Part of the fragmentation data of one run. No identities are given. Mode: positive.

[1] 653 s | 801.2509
m/z,Intensity %
209.0935,3
237.0318,4
265.0284,15
273.0743,3
281.0247,17
366.0910,4
374.1833,5
383.0944,11
384.1043,19
410.0867,7
427.0852,5
427.2856,9
428.0903,93
428.1895,3
429.0914,7
430.1044,12
471.0748,3
471.0945,5
593.1622,22
593.1888,8
636.1661,62
801.2495,100

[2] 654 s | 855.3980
m/z,Intensity %
229.1494,2
240.1009,5
257.1364,2
263.1355,19
351.1344,3
360.1908,100
368.1467,3
368.1645,6
385.1800,3
437.2449,2
479.1810,3
481.2226,4
482.1858,4
482.2257,2
482.2587,3
488.2509,2
496.2162,9
593.2589,3
593.2811,2
837.3769,3
838.3910,2
855.3947,49

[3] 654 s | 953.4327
m/z,Intensity %
147.0744,3
209.0939,3
217.1316,3
240.0970,5
244.1286,21
258.1097,6
338.1364,6
355.1667,7
391.1893,2
438.1865,3
438.2062,3
448.1797,2
466.1911,32
488.2485,24
502.2322,3
563.2443,15
580.2335,5
665.2938,3
682.3160,26
710.3134,79
935.3857,2
953.4347,100

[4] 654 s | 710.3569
m/z,Intensity %
70.0671,3
86.0986,17
120.0777,6
121.0853,5
143.1175,5
166.0854,28
167.0852,8
171.1131,21
172.1149,6
177.1076,4
181.0975,4
209.0905,3
223.1061,26
224.1108,13
245.1179,4
292.1735,3
336.1383,3
336.1900,100
337.1893,81
376.1837,10
396.1368,4
692.2175,3

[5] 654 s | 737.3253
m/z,Intensity %
110.0733,2
156.0762,1
166.0871,2
191.0815,8
239.1128,3
249.0896,1
267.1074,4
302.1667,2
318.1538,2
318.1621,1
328.1498,2
346.1514,20
363.1844,1
364.1442,3
396.1532,5
447.1994,10
475.1915,30
529.2442,2
572.2482,3
719.2978,2
734.9579,1
737.3234,100

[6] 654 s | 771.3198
m/z,Intensity %
231.0667,3
231.0809,4
232.0656,2
232.0818,6
249.0839,7
250.0880,7
251.0902,4
374.1524,2
380.1134,4
396.1530,58
397.1022,2
397.1534,100
398.1209,4
398.1563,75
398.2141,6
398.2575,1
545.1734,1
563.2022,13
606.2230,1
751.2713,1
753.2742,1
771.3183,23

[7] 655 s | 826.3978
m/z,Intensity %
226.1192,45
244.1304,70
245.1335,31
246.1319,16
262.1539,18
263.1621,16
373.1803,14
374.1712,16
374.1916,28
375.1959,20
452.2144,17
453.2113,69
454.2156,18
469.2466,18
470.2464,55
471.2309,27
471.2534,29
581.2747,19
582.2680,43
583.2817,100
618.3266,15
680.3372,21

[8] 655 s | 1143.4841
m/z,Intensity %
250.0812,1
396.1515,100
397.1566,54
769.2473,2
769.2833,5
769.3209,30
770.3196,86
785.3032,2
1143.4830,6

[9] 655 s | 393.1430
m/z,Intensity %
70.0664,55
84.0451,19
120.0800,92
163.9974,19
166.0845,33
181.0946,50
186.0190,43
188.0377,76
209.0891,34
219.0502,32
247.0405,100
255.0757,14
256.0543,14
257.0969,27
263.1367,16
265.0462,40
279.0213,17
310.0858,21
339.0985,36
350.1106,35
368.1240,54
393.1452,91

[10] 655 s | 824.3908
m/z,Intensity %
70.0673,4
115.0867,4
120.0808,3
147.0769,6
217.1387,3
226.1187,27
227.1034,3
244.1295,39
245.1301,4
262.1545,11
355.1604,3
373.1864,25
425.2188,3
452.2113,16
453.2152,3
469.2381,41
470.2404,25
553.2712,4
581.2710,70
616.3049,21
806.3869,3
824.3899,100

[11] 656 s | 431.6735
m/z,Intensity %
70.0682,58
84.0462,25
91.0563,24
144.1069,25
158.0981,53
168.0730,20
181.0989,28
219.0422,71
229.1310,35
232.0949,23
243.1183,27
253.1703,18
296.1184,60
350.1233,29
353.6522,29
368.1382,22
385.1607,38
394.1079,53
400.6523,100
409.1654,66
423.1567,43
423.2003,16

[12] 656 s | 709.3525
m/z,Intensity %
86.0985,8
120.0787,2
166.0858,22
171.1090,12
177.1048,2
181.0957,2
186.0922,2
209.0916,2
213.1255,2
223.1090,20
291.1719,8
335.1153,2
335.1569,2
336.1885,100
366.2533,2
374.1659,4
396.1435,2
450.2358,5
566.2645,2
629.2592,3
691.2888,2
709.3484,34

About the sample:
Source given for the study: vinegar
Instrument: Agilent 5977B,  TripleTOF5600
Sample: material: commercial vinegar
Study: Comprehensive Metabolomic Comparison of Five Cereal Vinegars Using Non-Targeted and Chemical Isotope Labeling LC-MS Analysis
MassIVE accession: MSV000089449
